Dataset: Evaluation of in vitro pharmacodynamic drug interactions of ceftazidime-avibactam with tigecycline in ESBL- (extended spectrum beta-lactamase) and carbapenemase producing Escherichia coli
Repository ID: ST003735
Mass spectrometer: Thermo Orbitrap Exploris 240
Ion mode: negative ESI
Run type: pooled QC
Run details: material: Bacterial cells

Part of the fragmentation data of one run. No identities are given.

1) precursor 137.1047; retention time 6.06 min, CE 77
61.994 = 1%
93.035 = 4%
106.871 = 1%
137.105 = 100%

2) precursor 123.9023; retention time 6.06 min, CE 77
56.952 = 6%
65.935 = 5%
68.396 = 6%
93.728 = 6%
123.902 = 100%

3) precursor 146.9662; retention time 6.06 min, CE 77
61.988 = 100%
71.050 = 7%

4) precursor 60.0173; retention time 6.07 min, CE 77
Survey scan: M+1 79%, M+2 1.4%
60.017 = 100%

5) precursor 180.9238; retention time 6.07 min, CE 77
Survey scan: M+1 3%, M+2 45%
80.917 = 45%
83.025 = 100%
112.923 = 20%
180.923 = 20%

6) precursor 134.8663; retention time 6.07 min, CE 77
62.845 = 2%
72.123 = 2%
95.558 = 2%
134.866 = 100%

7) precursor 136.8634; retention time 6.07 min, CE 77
93.035 = 22%
94.981 = 5%
108.976 = 5%
109.119 = 7%
136.863 = 100%

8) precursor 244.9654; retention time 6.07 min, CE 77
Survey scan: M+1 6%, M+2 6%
59.014 = 100%
112.964 = 12%
119.962 = 13%
127.138 = 12%
163.165 = 15%

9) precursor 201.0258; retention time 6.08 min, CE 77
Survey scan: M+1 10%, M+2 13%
59.014 = 100%
157.036 = 7%
201.026 = 8%

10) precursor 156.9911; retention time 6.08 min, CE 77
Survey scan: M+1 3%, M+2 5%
45.854 = 5%
54.685 = 5%
59.014 = 100%
67.650 = 5%
88.289 = 6%
130.942 = 5%

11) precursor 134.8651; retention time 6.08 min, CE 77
44.201 = 2%
88.648 = 2%
97.372 = 2%
116.197 = 2%
134.866 = 100%

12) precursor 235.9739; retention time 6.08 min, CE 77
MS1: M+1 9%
51.698 = 7%
59.014 = 100%
154.058 = 11%
189.762 = 6%

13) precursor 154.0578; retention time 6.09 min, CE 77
48.000 = 100%

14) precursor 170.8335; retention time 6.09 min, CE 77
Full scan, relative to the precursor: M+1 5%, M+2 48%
42.054 = 6%
123.001 = 6%
133.999 = 6%
170.834 = 100%

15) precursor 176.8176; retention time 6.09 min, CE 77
62.912 = 7%
78.919 = 62%
90.975 = 7%
176.817 = 100%

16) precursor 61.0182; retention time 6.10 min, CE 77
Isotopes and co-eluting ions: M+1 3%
61.018 = 100%

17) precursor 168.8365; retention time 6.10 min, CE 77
40.179 = 7%
42.536 = 7%
42.775 = 7%
100.392 = 8%
124.679 = 7%
168.836 = 100%

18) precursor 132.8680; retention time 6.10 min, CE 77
42.188 = 4%
52.365 = 3%
64.612 = 4%
66.312 = 4%
132.868 = 100%

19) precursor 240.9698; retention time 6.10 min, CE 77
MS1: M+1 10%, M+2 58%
59.014 = 100%
61.988 = 5%
80.086 = 4%
151.033 = 5%

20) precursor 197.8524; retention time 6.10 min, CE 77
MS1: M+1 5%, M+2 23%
45.994 = 4%
61.988 = 100%

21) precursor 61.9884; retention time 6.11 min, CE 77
45.994 = 6%
61.988 = 100%

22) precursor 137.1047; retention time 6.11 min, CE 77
93.035 = 4%
137.105 = 100%

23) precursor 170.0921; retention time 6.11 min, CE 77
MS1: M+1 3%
72.009 = 52%
80.917 = 17%
153.066 = 100%
170.092 = 38%

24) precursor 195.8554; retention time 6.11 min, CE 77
61.988 = 100%

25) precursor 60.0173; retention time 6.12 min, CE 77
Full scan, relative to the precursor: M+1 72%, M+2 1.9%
60.017 = 100%

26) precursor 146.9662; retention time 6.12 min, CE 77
45.994 = 5%
61.988 = 100%

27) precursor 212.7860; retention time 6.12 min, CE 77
78.919 = 100%
212.786 = 33%

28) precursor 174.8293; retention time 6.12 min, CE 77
45.619 = 9%
62.375 = 9%
83.271 = 9%
167.101 = 10%
174.829 = 100%

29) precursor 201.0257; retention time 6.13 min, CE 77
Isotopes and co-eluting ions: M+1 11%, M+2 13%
59.014 = 100%
157.036 = 6%
201.026 = 8%

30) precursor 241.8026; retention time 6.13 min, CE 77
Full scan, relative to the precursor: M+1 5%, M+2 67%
61.988 = 100%
241.802 = 6%

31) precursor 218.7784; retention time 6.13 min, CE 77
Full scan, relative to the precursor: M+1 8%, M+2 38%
78.919 = 39%
80.917 = 100%
218.779 = 39%

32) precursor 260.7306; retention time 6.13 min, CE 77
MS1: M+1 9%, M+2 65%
78.919 = 77%
80.917 = 100%
260.731 = 60%

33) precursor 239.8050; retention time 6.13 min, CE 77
61.988 = 100%
239.807 = 6%

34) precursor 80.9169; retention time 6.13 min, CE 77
55.764 = 3%
56.103 = 3%
62.246 = 3%
73.264 = 3%
80.917 = 100%

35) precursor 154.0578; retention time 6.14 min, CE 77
48.000 = 100%
154.058 = 5%

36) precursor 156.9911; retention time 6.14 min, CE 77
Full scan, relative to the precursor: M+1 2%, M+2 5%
42.705 = 6%
46.854 = 6%
53.590 = 7%
58.431 = 7%
59.014 = 100%
68.293 = 6%
77.533 = 7%
113.147 = 7%

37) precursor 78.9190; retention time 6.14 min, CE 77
67.076 = 3%
72.925 = 2%
78.919 = 100%

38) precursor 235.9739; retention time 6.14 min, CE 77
57.975 = 9%
59.014 = 100%
154.058 = 48%

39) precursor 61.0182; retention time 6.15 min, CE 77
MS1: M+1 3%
61.018 = 100%

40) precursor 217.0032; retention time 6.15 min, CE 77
59.014 = 32%
78.919 = 72%
80.917 = 100%
174.993 = 10%

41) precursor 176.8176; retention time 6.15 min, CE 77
42.939 = 6%
43.720 = 5%
78.919 = 58%
176.817 = 100%

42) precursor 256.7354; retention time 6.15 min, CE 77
61.216 = 4%
78.919 = 100%
256.735 = 32%

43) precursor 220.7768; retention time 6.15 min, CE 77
78.919 = 43%
80.917 = 100%

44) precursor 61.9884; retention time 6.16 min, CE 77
45.994 = 6%
61.988 = 100%

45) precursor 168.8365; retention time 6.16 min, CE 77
40.346 = 5%
42.328 = 5%
47.616 = 4%
75.006 = 6%
90.614 = 5%
97.439 = 5%
133.479 = 5%
146.881 = 4%
168.836 = 100%

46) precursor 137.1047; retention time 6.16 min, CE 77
93.035 = 2%
98.072 = 1%
137.105 = 100%

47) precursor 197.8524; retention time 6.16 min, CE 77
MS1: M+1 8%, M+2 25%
61.988 = 100%

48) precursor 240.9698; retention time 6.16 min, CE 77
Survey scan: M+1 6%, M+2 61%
56.033 = 5%
59.014 = 100%
61.988 = 21%
75.886 = 5%
78.040 = 5%
78.053 = 5%

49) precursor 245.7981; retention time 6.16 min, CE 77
59.630 = 4%
61.988 = 100%
71.499 = 5%
216.948 = 6%

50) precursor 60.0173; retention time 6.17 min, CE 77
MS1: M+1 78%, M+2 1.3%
60.017 = 100%

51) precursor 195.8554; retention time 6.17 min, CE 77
61.988 = 100%
